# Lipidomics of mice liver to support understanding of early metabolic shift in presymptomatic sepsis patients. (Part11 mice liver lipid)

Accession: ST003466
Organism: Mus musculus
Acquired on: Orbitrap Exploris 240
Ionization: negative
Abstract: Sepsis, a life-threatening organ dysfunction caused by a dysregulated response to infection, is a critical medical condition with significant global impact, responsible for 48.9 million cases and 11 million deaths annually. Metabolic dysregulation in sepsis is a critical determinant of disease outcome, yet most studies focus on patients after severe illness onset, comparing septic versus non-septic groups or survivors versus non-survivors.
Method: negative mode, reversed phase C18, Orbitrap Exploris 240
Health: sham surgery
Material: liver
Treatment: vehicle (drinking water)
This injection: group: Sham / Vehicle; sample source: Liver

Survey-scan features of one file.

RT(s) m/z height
120 240.058 1.2e7
120 241.056 9.1e6
120 224.027 7.1e6
120 297.047 5.6e6
120 202.079 5.1e6
120 225.025 4.8e6
120 571.111 4.3e6
120 561.131 1.6e6
122 680.057 2.8e6
122 1124.188 2.3e6
122 327.233 1.5e6
122 670.028 3.7e6
122 659.999 3.0e6
129 206.973 3.1e6
129 595.101 1.9e6
130 445.238 4.4e6
130 667.533 3.4e6
130 507.121 2.4e6
130 371.066 2.3e6
130 223.028 3.8e6
131 454.134 1.5e6
132 521.082 3.5e6
133 567.088 1.3e7
133 557.059 2.3e6
133 635.076 2.0e6
134 637.051 2.9e6
135 651.104 2.2e6
135 671.099 3.2e6
136 787.066 2.1e6
139 577.085 4.0e7
139 597.010 2.2e6
139 524.111 1.8e6
139 549.089 1.7e6
140 585.980 5.0e6
141 461.116 3.7e8
141 507.121 1.9e8
141 497.093 2.1e7
141 202.079 1.2e7
141 923.239 1.1e7
141 465.110 9.5e6
141 575.109 5.2e6
141 203.087 2.8e6
141 976.150 2.8e6
141 501.087 2.6e6
141 203.074 2.2e6
141 417.071 2.1e6
141 544.038 1.7e6
141 389.076 3.0e6
142 304.914 1.8e6
142 811.319 1.6e6
143 596.010 5.3e6
143 598.007 3.1e6
143 606.038 2.0e6
144 671.099 2.5e6
144 717.105 1.8e6
145 623.090 6.9e6
145 651.103 4.8e6
167 651.104 2.1e6
169 206.973 2.2e6
173 736.015 2.9e6
173 734.018 2.7e6
173 744.047 2.5e6
173 726.123 1.8e7
173 727.121 1.4e7
173 1272.226 1.7e6
174 655.159 8.0e7
174 239.060 2.5e7
174 297.047 1.4e7
174 223.028 1.3e7
174 387.097 1.1e7
174 202.079 8.0e6
174 1291.277 4.7e6
174 240.059 3.4e6
174 1289.277 3.2e6
174 298.046 2.9e6
174 203.087 1.9e6
174 299.044 1.8e6
174 224.027 1.7e6
174 225.025 1.6e6
175 313.078 1.4e8
175 645.130 8.0e6
175 241.056 2.8e6
176 681.156 2.5e6
176 649.125 1.8e6
177 725.122 3.1e7
178 735.018 1.6e6
180 595.101 4.8e6
187 595.101 2.8e6
187 223.028 2.7e6
187 206.973 2.3e6
187 745.118 1.8e6
187 239.060 2.1e6
188 723.595 3.9e6
188 473.270 3.1e6
189 581.140 7.7e6
189 373.045 1.8e6
189 671.099 1.8e6
191 641.107 6.6e6
193 725.123 4.5e6
193 665.137 3.3e6
194 647.109 4.0e6
194 681.096 3.3e6
195 521.082 1.4e7
195 581.140 7.5e6
195 611.133 5.2e6
195 657.137 1.7e6
195 445.084 1.2e8
195 651.103 3.5e7
195 535.135 1.3e7
195 571.111 9.9e6
195 670.028 6.8e6
195 202.079 4.9e6
195 659.999 4.4e6
195 449.079 2.7e6
195 649.131 1.5e6
196 680.057 2.6e6
196 663.995 1.8e6
205 621.111 1.7e6
206 725.124 8.6e6
207 521.082 1.3e7
207 727.099 1.1e7
207 611.133 3.9e6
207 647.108 2.4e6
207 737.993 1.8e6
207 735.996 1.5e6
207 674.128 1.5e6
208 746.025 2.1e6
214 681.078 2.2e6
216 621.111 1.5e6
222 810.034 3.9e6
222 818.066 3.4e6
222 808.036 3.3e6
224 203.087 2.9e6
224 729.178 2.1e8
224 313.078 1.1e8
224 239.060 7.2e7
224 387.097 5.1e7
224 223.028 3.0e7
224 719.149 1.4e7
224 202.079 1.0e7
224 297.047 9.5e6
224 240.058 8.6e6
224 241.056 7.6e6
224 755.175 5.1e6
224 224.027 3.7e6
224 1437.315 3.3e6
224 225.025 2.8e6
224 298.047 2.3e6
224 865.502 2.3e6
225 746.167 1.5e6
226 799.141 2.4e7
226 447.064 4.1e6
226 357.013 2.4e6
226 519.103 1.8e7
227 669.120 2.3e6
228 725.121 2.4e6
232 755.115 3.0e6
232 595.101 2.4e6
236 715.126 1.9e6
241 595.101 1.3e7
241 721.127 2.5e6
242 755.115 3.2e6
246 818.065 1.7e6
249 739.156 7.0e6
260 671.099 5.7e6
262 905.113 4.4e6
262 914.009 1.5e6
263 803.104 2.3e6
264 831.113 1.9e6
264 743.139 3.5e7
264 202.079 1.7e6
266 755.096 1.3e7
266 727.101 2.7e6
266 639.128 1.7e6
267 763.992 3.3e6
267 774.021 2.3e6
274 206.973 1.8e6
278 829.134 1.6e6
281 884.053 2.8e6
281 882.056 2.4e6
281 894.083 2.0e6
283 874.160 1.4e7
284 876.158 6.8e6
284 820.186 2.9e6
284 203.087 2.4e6
285 803.196 2.4e8
285 239.060 1.8e8
285 223.028 7.7e7
285 313.078 3.5e7
285 240.059 2.6e7
285 387.097 2.1e7
285 241.056 1.9e7
285 793.168 1.6e7
285 224.027 1.1e7
285 202.079 1.1e7
285 225.025 7.7e6
285 829.193 4.8e6
285 297.047 3.9e6
286 873.159 1.9e7
286 877.157 3.2e6
287 875.158 1.2e7
289 892.084 1.8e6
289 885.053 1.7e6
289 883.056 1.6e6
294 789.144 3.9e7
294 671.099 2.7e7
294 743.139 2.5e7
294 916.007 2.6e6
295 905.113 7.9e6
295 779.116 2.4e6
296 877.114 1.5e6
296 914.009 2.3e6
296 917.007 1.6e6
308 695.130 8.7e6
308 667.135 1.6e6
315 824.544 2.7e6
315 202.079 4.2e6
317 743.139 1.2e8
317 859.105 1.5e7
317 878.032 4.3e6
317 870.001 4.2e6
317 789.144 3.6e6
317 868.003 3.2e6
317 779.115 1.4e7
317 806.134 7.6e6
318 857.131 8.5e6
320 848.544 3.9e6
320 806.497 1.5e6
321 898.559 1.6e6
324 893.155 6.9e6
324 822.070 2.2e6
324 832.099 1.8e6
325 813.174 9.0e6
325 803.105 2.0e6
325 1009.128 1.8e6
331 857.518 7.3e6
332 743.139 2.4e7
332 878.032 3.6e6
332 857.132 3.4e6
332 806.135 2.4e6
332 859.106 1.2e7
332 779.115 3.6e6
333 870.001 2.3e6
333 868.003 1.8e6
339 1009.129 3.1e6
340 893.155 1.0e7
340 874.560 6.3e6
340 1007.148 2.7e6
340 883.533 6.9e6
342 760.492 3.5e6
343 824.544 4.2e6
343 789.144 1.9e6
343 857.131 1.5e6
344 829.115 2.7e6
344 863.162 2.0e6
349 893.155 1.1e7
349 1009.125 5.1e6
349 803.105 3.6e6
349 1007.148 2.0e6
349 929.132 1.8e6
351 769.148 3.6e6
353 859.534 1.7e6
357 800.544 1.1e7
357 878.032 3.2e6
357 806.135 2.5e6
357 789.144 2.8e7
357 743.139 2.7e7
357 859.105 1.3e7
357 857.131 9.3e6
357 779.116 7.9e6
357 870.001 2.3e6
357 868.003 1.8e6
358 808.133 1.7e6
359 807.136 1.9e6
360 888.062 1.7e6
361 206.973 3.6e6
362 845.146 4.2e6
363 850.560 1.1e7
363 797.165 5.8e6
363 786.507 3.2e6
363 719.149 2.2e6
363 746.171 1.5e6
364 824.544 4.4e6
364 593.122 3.7e6
365 729.178 1.2e8
365 947.178 1.9e7
365 521.082 1.5e7
365 611.133 1.1e7
367 976.135 2.1e6
368 241.056 1.2e7
368 202.079 7.7e6
368 297.047 6.3e6
368 736.492 4.9e6
368 203.087 2.1e6
368 877.215 2.1e8
368 239.060 1.2e8
368 223.028 5.9e7
368 313.078 5.4e7
368 224.027 7.8e6
368 950.177 6.9e6
368 225.025 5.9e6
368 903.211 3.4e6
368 894.205 3.3e6
369 240.059 1.8e7
369 867.187 1.3e7
369 387.097 4.9e6
369 939.161 2.6e6
369 298.047 1.7e6
370 893.155 4.8e6
373 956.072 1.8e6
373 958.072 2.3e6
373 966.104 2.1e6
376 818.066 4.8e6
376 828.094 2.9e6
376 810.034 2.8e6
376 523.080 2.0e6
376 1368.352 1.7e6
377 683.172 3.3e7
377 797.165 1.2e7
377 611.133 4.3e6
377 808.037 2.2e6
377 729.178 1.8e8
377 593.122 7.3e7
377 719.149 1.9e7
377 799.142 1.1e7
377 746.168 4.8e6
378 521.083 6.5e6
378 724.145 1.9e6
379 826.560 1.6e7
379 894.156 2.2e6
379 895.155 2.1e6
379 894.547 1.7e6
379 817.157 5.2e6
379 728.109 2.1e6
380 727.108 2.6e6
381 893.155 2.7e6
381 933.125 1.7e6
383 712.492 1.8e6
383 206.973 2.6e6
389 773.069 1.8e6
389 762.507 4.5e6
389 803.139 3.5e6
390 746.168 6.9e6
390 723.145 4.5e6
390 755.174 2.9e6
390 736.491 2.3e6
390 818.066 1.4e7
390 828.095 9.7e6
390 810.035 5.8e6
390 808.036 4.1e6
390 661.109 2.0e6
391 799.139 3.0e7
391 594.061 2.2e6
391 203.087 2.1e6
391 595.058 1.7e6
392 719.149 1.7e7
392 594.098 4.7e6
392 747.168 4.7e6
392 594.074 2.5e6
392 595.072 1.8e6
392 593.122 4.7e8
392 683.172 8.1e7
392 202.079 1.0e7
392 521.082 4.6e6
393 639.127 3.0e7
393 594.185 2.2e6
394 797.165 8.7e6
394 800.544 2.6e6
396 546.189 3.2e6
397 556.218 1.7e6
398 591.329 2.4e6
398 547.322 2.0e6
399 206.973 7.8e6
403 747.565 3.3e6
404 939.161 4.5e6
404 980.518 2.2e6
405 817.158 7.7e6
405 918.547 4.1e6
405 727.108 4.0e6
405 877.214 2.1e6
405 239.060 1.8e6
405 738.507 2.0e6
406 850.560 7.2e7
408 919.550 2.1e6
409 893.155 1.3e7
409 803.105 4.2e6
412 1007.148 1.7e6
419 944.563 1.6e6
419 876.575 1.5e7
419 210.950 1.6e6
419 256.955 1.5e6
420 834.529 3.3e6
428 887.193 1.1e7
428 776.544 7.9e6
433 817.158 2.2e6
434 885.549 2.7e7
435 223.028 1.5e6
437 762.507 6.4e7
437 826.560 5.8e7
439 894.547 2.2e6
